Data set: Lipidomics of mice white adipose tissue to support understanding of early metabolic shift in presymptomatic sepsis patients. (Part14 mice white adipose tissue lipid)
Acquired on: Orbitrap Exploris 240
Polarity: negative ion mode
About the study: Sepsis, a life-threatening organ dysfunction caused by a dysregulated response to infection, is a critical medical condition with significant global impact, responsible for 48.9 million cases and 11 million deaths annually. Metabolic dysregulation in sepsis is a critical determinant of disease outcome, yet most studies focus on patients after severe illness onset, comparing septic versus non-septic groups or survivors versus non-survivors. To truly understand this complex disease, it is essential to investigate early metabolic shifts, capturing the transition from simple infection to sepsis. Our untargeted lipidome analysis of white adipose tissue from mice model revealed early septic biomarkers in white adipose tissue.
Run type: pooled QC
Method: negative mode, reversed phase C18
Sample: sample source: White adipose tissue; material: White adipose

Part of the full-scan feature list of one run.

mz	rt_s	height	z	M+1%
681.156	177	6.2e6	1	57
1311.200	177	4.2e6	1	68
1309.202	177	4.1e6	-	-
1289.277	177	3.8e6	1	121
726.123	179	1.1e7	-	-
745.117	179	7.3e6	1	64
754.076	180	4.7e6	1	68
595.101	182	3.3e7	1	56
482.166	182	4.8e6	1	26
505.051	182	3.8e6	1	47
745.118	188	9.3e6	1	67
655.068	188	5.7e6	1	62
717.105	189	4.2e6	1	61
723.595	190	3.7e7	1	46
722.598	190	8.7e6	-	-
325.184	190	4.3e6	1	21
311.169	190	4.0e6	1	21
671.099	191	3.4e7	1	62
597.079	191	4.1e6	1	54
641.107	192	6.0e7	1	56
373.045	192	1.5e7	1	30
482.166	193	4.9e6	1	25
647.109	195	1.2e7	1	52
725.125	195	1.1e7	1	63
700.020	195	6.6e6	1	48
681.096	195	4.9e6	1	52
674.128	195	3.9e6	1	58
521.082	195	1.7e8	1	48
611.132	195	6.2e7	1	58
581.140	195	4.2e7	1	52
657.138	195	1.9e7	1	64
1223.272	195	9.1e6	1	115
567.088	195	7.6e6	1	48
463.095	195	4.1e6	1	40
202.079	196	1.1e7	1	9
445.084	197	5.6e8	1	42
535.134	197	5.8e7	1	48
651.103	197	1.5e7	1	50
449.079	197	1.2e7	1	26
571.111	197	9.5e6	1	51
670.028	197	1.8e7	1	52
680.057	197	9.9e6	1	53
659.999	197	6.9e6	1	53
223.028	198	9.9e6	-	-
731.066	201	8.6e6	1	75
821.116	201	4.2e6	1	80
717.105	201	1.7e7	1	62
671.099	201	1.1e7	1	61
641.107	201	5.3e6	1	52
785.092	202	4.0e6	1	62
657.138	204	2.4e7	1	59
756.054	207	6.5e6	-	-
736.997	207	4.3e6	-	-
297.047	207	3.9e6	-	-
521.082	208	3.3e8	1	50
611.132	208	1.0e8	1	57
567.088	208	2.0e7	1	55
725.125	208	1.4e7	1	58
737.994	208	7.7e6	1	54
202.079	208	7.1e6	1	11
674.128	208	6.8e6	1	60
671.099	208	3.7e7	1	61
647.109	208	1.4e7	1	51
1276.184	208	1.2e7	1	114
593.122	208	6.9e6	1	54
717.105	208	5.1e6	1	60
727.097	209	1.2e7	1	61
735.996	209	7.3e6	-	-
746.025	210	9.8e6	1	61
757.055	210	4.0e6	-	-
707.076	212	7.7e6	1	63
741.062	212	5.0e6	1	64
785.092	212	4.8e6	1	69
759.987	212	4.1e6	1	65
681.078	215	4.4e6	1	54
521.081	223	3.8e6	1	41
799.141	224	1.3e7	1	76
755.174	225	9.3e6	1	72
1456.240	225	4.4e6	1	144
729.178	225	4.9e8	1	67
313.078	225	2.8e8	1	24
239.060	225	2.0e8	-	-
387.097	225	1.1e8	1	32
223.028	225	8.2e7	-	-
297.047	225	2.5e7	-	-
240.059	225	2.5e7	1	11
241.056	225	1.9e7	-	-
719.149	225	1.5e7	1	62
202.079	225	1.4e7	1	11
224.027	225	1.1e7	1	8
225.025	225	8.5e6	-	-
1437.315	225	6.0e6	1	135
1420.263	225	5.4e6	1	130
203.087	225	5.1e6	-	-
298.047	225	5.1e6	-	-
810.034	226	6.7e6	1	55
808.037	226	5.9e6	1	70
447.064	227	7.8e6	1	42
357.013	227	4.8e6	1	25
519.103	228	4.9e7	1	47
669.120	229	1.2e7	1	62
818.065	231	6.9e6	1	73
828.095	231	4.5e6	1	76
595.101	233	2.9e7	1	57
774.039	234	5.7e6	1	61
784.068	234	4.7e6	1	64
755.115	234	4.3e6	1	64
715.126	238	1.6e7	1	63
671.099	242	9.0e6	1	59
595.101	243	1.2e8	1	57
641.107	243	7.9e6	1	56
803.104	243	7.4e6	1	72
505.051	243	6.7e6	1	38
731.066	243	6.7e6	1	69
784.068	243	5.2e6	1	63
667.141	243	4.9e6	1	55
721.127	244	7.9e6	1	64
685.151	244	5.2e6	1	58
748.146	244	3.8e6	1	67
774.039	244	3.8e6	1	74
655.159	247	1.1e7	1	58
818.065	248	6.6e6	1	71
431.032	248	5.9e6	1	32
828.094	248	4.3e6	1	65
521.082	248	4.0e6	1	42
223.028	248	1.3e7	-	-
297.047	248	8.1e6	-	-
745.118	249	8.2e6	1	72
519.103	250	6.1e6	1	46
739.156	251	7.9e6	1	59
758.080	251	4.3e6	1	58
803.105	251	5.2e6	1	77
748.051	251	4.3e6	1	52
818.066	256	5.2e6	1	68
808.037	256	4.1e6	1	69
799.141	257	5.6e6	1	68
916.007	262	5.1e6	1	62
914.009	262	4.1e6	1	74
905.113	264	4.8e6	1	69
803.105	265	1.2e7	1	79
789.144	265	6.4e6	1	71
743.139	266	1.9e8	1	72
671.099	266	7.1e7	1	58
202.079	266	4.4e6	1	12
850.037	266	8.1e6	1	69
831.113	266	6.0e6	1	72
860.065	266	5.1e6	1	71
875.143	266	3.7e6	1	76
1187.250	268	6.2e6	1	104
1097.200	268	5.0e6	1	104
755.096	268	8.5e6	1	63
953.121	268	4.6e6	1	87
763.992	269	5.2e6	1	57
774.021	270	5.3e6	1	61
519.103	275	3.8e6	1	48
848.058	279	4.5e6	1	73
894.082	283	4.9e6	-	-
873.159	283	1.0e7	-	-
884.053	285	5.5e6	1	84
731.066	285	5.0e6	1	68
830.193	285	7.8e6	1	66
803.196	286	6.8e8	1	76
239.060	286	5.6e8	-	-
223.028	286	2.2e8	-	-
313.078	286	1.0e8	1	25
240.059	286	7.7e7	1	8
387.097	286	5.5e7	1	28
224.027	286	2.8e7	1	9
225.025	286	2.1e7	-	-
793.168	286	1.5e7	1	77
297.047	286	8.9e6	-	-
882.055	286	5.0e6	1	83
804.119	286	3.9e6	1	73
241.056	287	5.8e7	-	-
202.079	287	1.4e7	1	14
829.193	287	9.0e6	-	-
203.087	287	4.5e6	-	-
874.160	287	7.9e6	-	-
875.158	291	6.4e6	-	-
892.084	293	4.7e6	-	-
202.079	296	6.3e6	1	8
789.144	296	1.9e8	1	74
671.099	296	1.3e8	1	61
743.139	296	1.2e8	1	70
905.113	296	6.8e6	1	70
699.094	296	4.2e6	1	61
916.006	297	4.3e6	1	67
914.009	298	3.7e6	1	74
803.105	308	3.9e6	1	75
953.122	308	4.2e6	1	88
714.054	309	5.7e6	1	53
724.083	309	4.5e6	1	54
563.130	309	1.4e7	1	51
695.130	310	6.3e6	1	60
789.144	312	1.6e7	1	72
671.099	312	7.1e6	1	64
743.140	319	5.1e8	1	71
779.115	319	1.7e7	1	69
789.144	319	1.4e7	1	67
806.134	319	1.2e7	-	-
857.131	319	1.1e7	1	67
202.079	319	9.0e6	1	11
808.133	319	6.9e6	-	-
878.032	319	1.6e7	1	71
870.001	319	1.5e7	1	62
868.003	319	1.3e7	1	72
888.061	319	5.8e6	1	74
653.087	319	3.9e6	1	62
859.110	320	9.7e6	1	72
807.135	320	7.9e6	-	-
832.099	325	4.4e6	1	69
893.155	326	5.3e7	1	85
803.105	326	1.5e7	1	69
813.174	326	8.6e6	1	65
223.028	327	5.5e6	-	-
822.070	327	4.9e6	1	55
297.047	327	4.2e6	-	-
779.115	333	6.8e6	1	71
789.144	333	4.8e6	1	69
743.139	334	1.1e8	1	71
878.032	334	1.6e7	1	67
870.001	334	1.0e7	1	63
888.061	334	7.9e6	1	76
806.136	334	5.3e6	1	68
857.518	334	4.0e6	1	52
859.105	335	1.1e7	1	80
868.003	335	8.3e6	1	75
857.132	335	5.8e6	1	66
1028.049	341	6.4e6	1	85
893.155	342	2.5e7	1	85
1009.128	342	4.2e6	1	84
743.139	346	1.3e7	1	69
789.144	346	6.0e6	1	68
863.163	347	6.4e6	1	79
817.158	347	3.7e6	1	73
893.156	351	5.4e7	1	81
803.105	351	2.0e7	1	72
1028.049	351	9.8e6	1	88
1020.018	351	7.0e6	1	74
1009.127	351	6.7e6	1	81
1018.020	351	5.6e6	1	83
929.132	351	4.5e6	1	81
1007.148	351	4.0e6	1	97
956.152	351	3.7e6	1	76
1038.078	352	4.7e6	1	87
769.148	354	4.7e6	1	58
939.161	356	4.5e6	1	88
1487.285	359	6.5e6	1	146
789.144	360	8.7e7	1	71
743.139	360	8.5e7	1	68
779.116	360	1.5e7	1	71
857.132	360	1.1e7	1	73
859.109	360	9.2e6	1	77
806.136	360	5.7e6	1	69
868.003	361	1.0e7	1	72
870.001	361	1.3e7	1	61
878.032	361	1.0e7	1	72
845.146	365	3.8e6	1	68
797.165	365	5.5e6	1	70
729.178	367	4.0e8	1	67
521.082	367	5.9e7	1	45
611.133	367	3.9e7	1	58
593.122	367	1.5e7	1	52
948.178	368	7.5e6	-	-
202.079	369	1.4e7	1	11
905.211	369	4.1e6	1	76
203.087	370	3.8e6	-	-
877.215	370	6.1e8	1	81
239.060	370	4.0e8	-	-
223.028	370	1.8e8	-	-
313.078	370	1.8e8	1	23
240.059	370	5.1e7	1	9
241.056	370	4.0e7	-	-
224.027	370	2.2e7	1	7
225.025	370	1.7e7	-	-
297.047	370	1.7e7	-	-
953.121	370	4.3e6	-	-
894.206	370	4.1e6	-	-
298.047	370	3.9e6	-	-
867.187	371	1.6e7	1	75
387.097	371	1.5e7	1	35
939.161	371	1.2e7	1	83
903.211	371	7.7e6	1	80
895.206	371	4.0e6	1	84
893.154	372	2.1e7	1	79
803.104	372	6.5e6	1	71
947.177	373	8.4e6	-	-
954.122	373	3.8e6	-	-
958.072	374	5.7e6	-	-
956.071	374	3.9e6	-	-
949.177	376	6.0e6	-	-
718.481	377	4.0e6	1	44
719.149	379	2.1e7	1	68
729.178	380	6.0e8	1	67
593.122	380	2.6e8	1	57
683.172	380	1.1e8	1	67
521.082	380	2.3e7	1	43
611.132	380	1.4e7	1	55
797.165	380	1.0e7	1	69
722.147	380	8.5e6	-	-
1370.350	380	4.2e6	1	66
1367.350	380	3.9e6	1	124
799.142	381	5.6e6	1	69
721.147	382	1.6e7	-	-
817.157	382	1.3e7	1	74
746.167	382	6.9e6	1	71
1369.350	382	5.9e6	-	-
723.145	382	5.2e6	-	-
727.108	382	7.5e6	1	66
810.034	383	4.2e6	1	69
863.163	391	3.9e6	1	83
719.149	392	1.5e7	-	-
227.494	393	5.1e6	-	-
639.127	393	5.0e7	1	54
808.037	393	1.2e7	1	54
721.147	393	1.2e7	1	63
800.140	393	1.1e7	1	78
812.033	393	6.4e6	1	39
747.168	393	4.4e6	-	-
748.166	393	4.1e6	-	-
593.122	394	1.4e9	1	58
683.172	394	2.3e8	1	65
521.082	394	1.3e7	1	39
202.079	394	1.3e7	1	12
720.150	394	1.1e7	-	-
818.066	394	2.0e7	1	70
203.087	394	4.4e6	-	-
799.138	395	1.6e7	-	-
746.168	395	7.1e6	-	-
802.139	395	4.4e6	-	-
723.144	396	4.2e6	1	47
828.094	398	1.1e7	1	71
546.189	402	4.7e6	1	34
939.161	406	1.2e7	1	85
817.157	407	7.7e6	1	78
727.108	407	4.2e6	1	70
747.565	409	8.7e6	1	45
850.560	411	5.2e6	1	52
893.155	413	2.0e7	1	84
803.105	413	6.0e6	1	79
1007.148	413	4.6e6	1	85
1028.050	415	3.7e6	1	85
898.087	430	4.9e6	1	61
896.089	430	4.2e6	1	73
887.193	432	1.0e7	1	72
906.118	432	4.9e6	1	73
916.146	432	3.8e6	1	67
776.544	433	1.2e7	1	48
817.158	433	4.9e6	1	74
893.155	434	4.2e6	1	82
885.549	439	6.7e6	1	51
826.560	442	1.3e7	1	51
936.103	451	4.1e6	-	-
922.077	453	1.7e7	1	83
789.144	453	1.6e7	1	75
869.165	453	1.5e7	1	73
903.152	453	1.3e7	1	81
896.186	453	7.1e6	1	77
743.139	454	2.7e8	1	70
833.189	454	2.4e7	1	75
815.178	454	6.4e6	1	76
202.079	454	5.6e6	-	-
932.105	455	2.1e7	1	82
924.075	455	1.7e7	1	64
947.181	455	9.0e6	1	80
817.155	456	8.7e6	1	81
727.108	457	4.9e6	-	-
803.196	457	1.1e7	1	72
802.560	460	2.3e7	1	49
902.113	460	1.6e7	-	-
667.141	461	9.3e7	1	64
595.101	461	2.5e7	1	55
873.159	461	1.0e7	1	75
593.122	461	3.8e6	1	54
713.146	462	6.7e6	1	63
793.168	462	5.9e6	1	69
903.112	462	1.2e7	1	80
892.084	464	1.2e7	1	78
884.053	464	3.8e6	1	58
843.167	471	4.5e6	1	70
567.088	473	5.5e6	1	48
521.082	473	4.4e6	1	44
743.139	474	2.4e7	1	72
833.189	474	7.8e6	1	80
947.181	474	5.5e6	1	77
879.194	474	5.5e6	1	82
869.165	474	5.3e6	1	80
828.576	475	8.2e6	1	49
738.508	477	3.9e6	1	49
1042.120	478	4.7e6	1	66
1040.122	478	4.2e6	1	85
1021.196	479	7.9e6	1	95
893.155	480	6.7e6	1	89
953.130	482	7.3e6	1	84
1032.091	482	4.9e6	1	79
1024.196	482	3.8e6	-	-
941.206	483	1.6e7	1	86
951.235	484	5.1e8	1	91
313.078	484	2.0e8	1	22
239.060	484	1.3e8	-	-
